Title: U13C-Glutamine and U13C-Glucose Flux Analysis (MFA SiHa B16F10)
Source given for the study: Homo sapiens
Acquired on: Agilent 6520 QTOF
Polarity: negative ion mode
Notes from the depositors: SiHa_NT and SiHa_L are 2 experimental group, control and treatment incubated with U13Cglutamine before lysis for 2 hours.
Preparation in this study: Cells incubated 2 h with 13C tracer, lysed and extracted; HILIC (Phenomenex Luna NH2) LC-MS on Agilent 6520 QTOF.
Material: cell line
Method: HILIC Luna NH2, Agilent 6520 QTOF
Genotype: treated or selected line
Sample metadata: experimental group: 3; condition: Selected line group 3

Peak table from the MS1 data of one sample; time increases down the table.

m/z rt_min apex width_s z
486.801 24.65 1.2e3 50 -
285.094 24.65 1.2e3 7 -
176.976 24.65 1.1e3 8 -
639.783 24.69 3.6e3 286 -
561.815 24.69 1.4e3 22 -
276.926 24.69 1.4e3 33 -
150.940 24.69 1.2e3 28 -
640.782 24.70 2.6e3 182 -
516.818 24.70 1.9e3 7 -
735.774 24.70 1.8e3 17 -
276.929 24.70 1.6e3 9 -
362.895 24.70 1.5e3 9 -
350.915 24.70 1.3e3 15 -
254.956 24.70 1.3e3 34 -
562.835 24.70 1.2e3 21 -
759.769 24.72 2.7e3 271 -
804.768 24.72 1.5e3 181 -
350.856 24.72 1.3e3 67 -
215.913 24.74 1.2e3 70 -
736.768 24.77 1.5e3 131 -
296.885 24.77 1.3e3 16 -
413.854 24.79 4.6e3 7 -
137.937 24.79 4.1e3 359 -
716.760 24.79 2.0e3 275 -
400.862 24.79 1.9e3 331 -
275.108 24.79 1.1e3 23 -
176.047 24.80 2.1e3 10 -
270.932 24.80 1.6e3 8 -
450.797 24.80 1.3e3 7 -
355.854 24.80 1.2e3 38 -
673.771 24.82 1.1e3 40 -
551.810 24.84 1.8e3 9 -
438.884 24.84 1.1e3 12 -
624.819 24.84 1.1e3 56 -
295.890 24.85 2.2e3 44 -
983.001 24.87 1.2e3 46 -
417.870 24.90 1.1e3 31 -
560.806 24.92 3.4e3 160 -
837.747 24.92 1.3e3 130 -
195.034 24.92 1.3e3 18 -
168.963 24.94 1.9e3 42 -
296.880 24.95 1.2e3 8 -
198.954 24.97 1.3e3 34 -
555.812 24.97 1.3e3 62 -
374.854 24.99 2.6e3 121 -
400.859 24.99 1.8e3 11 -
562.825 24.99 1.1e3 13 -
478.838 25.02 2.2e3 115 1
177.039 25.02 1.3e3 35 -
175.955 25.02 1.2e3 8 -
698.760 25.04 1.4e3 37 -
355.856 25.04 1.3e3 54 -
235.921 25.04 1.1e3 10 -
806.760 25.05 1.1e3 41 -
459.830 25.07 1.9e3 81 -
270.932 25.07 1.9e3 18 -
659.790 25.07 1.2e3 115 -
434.837 25.07 1.2e3 20 -
313.897 25.07 1.1e3 12 -
196.994 25.07 1.1e3 26 -
630.792 25.09 2.0e3 115 1
812.747 25.09 1.6e3 173 -
275.881 25.10 3.2e3 206 -
595.801 25.10 2.7e3 149 -
576.820 25.10 1.2e3 40 -
838.744 25.12 2.1e3 286 -
176.936 25.14 2.1e3 12 -
516.818 25.14 1.8e3 9 -
561.814 25.14 1.7e3 35 -
654.753 25.14 1.3e3 42 -
150.939 25.14 1.2e3 22 -
254.955 25.15 1.3e3 12 -
362.897 25.20 1.3e3 107 -
486.806 25.20 1.1e3 31 -
392.849 25.22 1.7e3 107 -
538.809 25.22 1.5e3 16 -
296.885 25.22 1.3e3 14 -
865.739 25.24 1.2e3 35 -
390.815 25.25 1.4e3 15 -
648.811 25.27 1.2e3 38 -
632.788 25.27 1.1e3 108 -
413.874 25.29 4.7e3 10 -
413.826 25.29 4.7e3 10 -
452.826 25.29 1.6e3 9 -
350.913 25.29 1.4e3 29 -
390.967 25.29 1.2e3 14 -
999.928 25.30 1.3e3 6 -
672.753 25.32 2.1e3 138 -
551.812 25.32 1.9e3 12 -
174.059 25.34 1.7e3 29 -
276.927 25.34 1.5e3 15 -
417.873 25.35 1.3e3 21 -
514.948 25.35 1.2e3 38 -
332.877 25.37 1.7e3 15 -
983.006 25.37 1.2e3 11 -
648.807 25.37 1.1e3 34 -
516.812 25.39 2.2e3 15 -
235.924 25.39 1.1e3 19 -
168.965 25.45 1.8e3 19 -
598.820 25.45 1.4e3 89 -
296.882 25.47 1.2e3 13 -
176.937 25.49 1.7e3 7 -
330.899 25.50 1.7e3 5 -
254.957 25.50 1.3e3 10 -
717.760 25.52 1.2e3 157 1
735.769 25.55 1.8e3 174 -
285.096 25.55 1.3e3 61 -
355.854 25.55 1.1e3 22 -
551.811 25.57 2.2e3 24 -
356.994 25.57 1.7e3 72 1
554.816 25.59 2.9e3 128 -
312.836 25.59 1.2e3 10 -
330.997 25.60 1.4e3 141 -
235.921 25.60 1.3e3 23 -
330.896 25.62 1.6e3 11 -
657.792 25.64 3.7e3 303 -
312.983 25.64 2.1e3 14 -
176.935 25.64 1.6e3 11 -
177.040 25.65 1.3e3 13 -
561.818 25.67 1.5e3 11 -
177.038 25.67 1.2e3 32 -
654.756 25.69 1.3e3 34 -
313.898 25.69 1.2e3 65 -
637.786 25.70 2.8e3 308 -
597.819 25.70 2.0e3 167 -
330.994 25.70 1.1e3 4 -
195.036 25.70 1.1e3 13 -
390.815 25.72 1.6e3 45 -
698.760 25.72 1.5e3 47 -
486.801 25.72 1.2e3 7 -
390.860 25.72 1.1e3 35 -
175.956 25.74 1.4e3 48 -
673.771 25.74 1.2e3 37 -
295.890 25.77 2.6e3 79 -
516.808 25.77 2.4e3 41 -
624.819 25.77 1.1e3 78 -
804.767 25.79 1.3e3 31 -
434.831 25.79 1.1e3 11 -
512.800 25.80 1.3e3 17 -
308.081 25.80 1.2e3 16 -
285.098 25.80 1.1e3 15 -
312.987 25.84 2.2e3 17 -
450.783 25.84 1.6e3 24 -
562.819 25.84 1.1e3 19 -
314.879 25.85 2.8e3 80 -
235.922 25.85 1.2e3 11 -
408.826 25.89 2.2e3 55 -
982.999 25.90 4.3e3 4 -
999.919 25.90 2.6e3 8 -
691.976 25.90 1.8e3 5 -
956.975 25.90 1.3e3 43 -
271.879 25.90 1.1e3 34 -
538.803 25.92 1.5e3 191 -
521.842 25.92 1.3e3 9 -
176.935 25.94 1.7e3 18 -
654.751 25.94 1.6e3 70 -
863.743 25.95 1.1e3 54 -
452.823 25.97 1.9e3 17 -
254.906 25.99 3.0e3 206 -
272.884 25.99 1.9e3 4 -
621.823 26.00 1.7e3 83 -
264.008 26.00 1.2e3 85 -
576.819 26.00 1.1e3 65 -
168.963 26.02 1.7e3 48 -
598.814 26.02 1.2e3 18 -
690.761 26.04 1.5e3 164 -
286.911 26.04 1.1e3 95 -
307.078 26.09 1.4e3 23 -
708.775 26.10 1.8e3 144 -
512.793 26.10 1.3e3 8 -
350.911 26.10 1.1e3 7 -
373.864 26.12 1.7e3 247 -
806.984 26.12 1.6e3 8 -
285.095 26.12 1.2e3 9 -
175.958 26.12 1.2e3 13 -
840.743 26.12 1.1e3 109 1
253.021 26.14 2.5e3 193 -
176.045 26.14 2.5e3 185 -
272.883 26.14 2.2e3 30 -
804.766 26.14 1.4e3 46 -
174.058 26.15 1.9e3 48 -
726.788 26.15 1.6e3 187 -
516.798 26.17 2.1e3 9 -
516.846 26.17 1.6e3 9 -
330.897 26.17 1.5e3 19 -
270.931 26.19 1.4e3 22 -
434.835 26.20 1.1e3 28 -
521.849 26.22 1.5e3 7 -
177.042 26.22 1.4e3 25 -
308.078 26.22 1.2e3 35 -
778.768 26.22 1.1e3 19 -
631.794 26.24 1.1e3 64 -
673.764 26.24 1.1e3 6 -
551.809 26.25 2.4e3 49 -
559.809 26.25 1.6e3 42 -
459.831 26.25 1.6e3 25 -
212.914 26.25 1.2e3 5 -
432.833 26.27 3.0e3 207 -
390.813 26.27 1.3e3 18 -
175.957 26.29 1.6e3 33 -
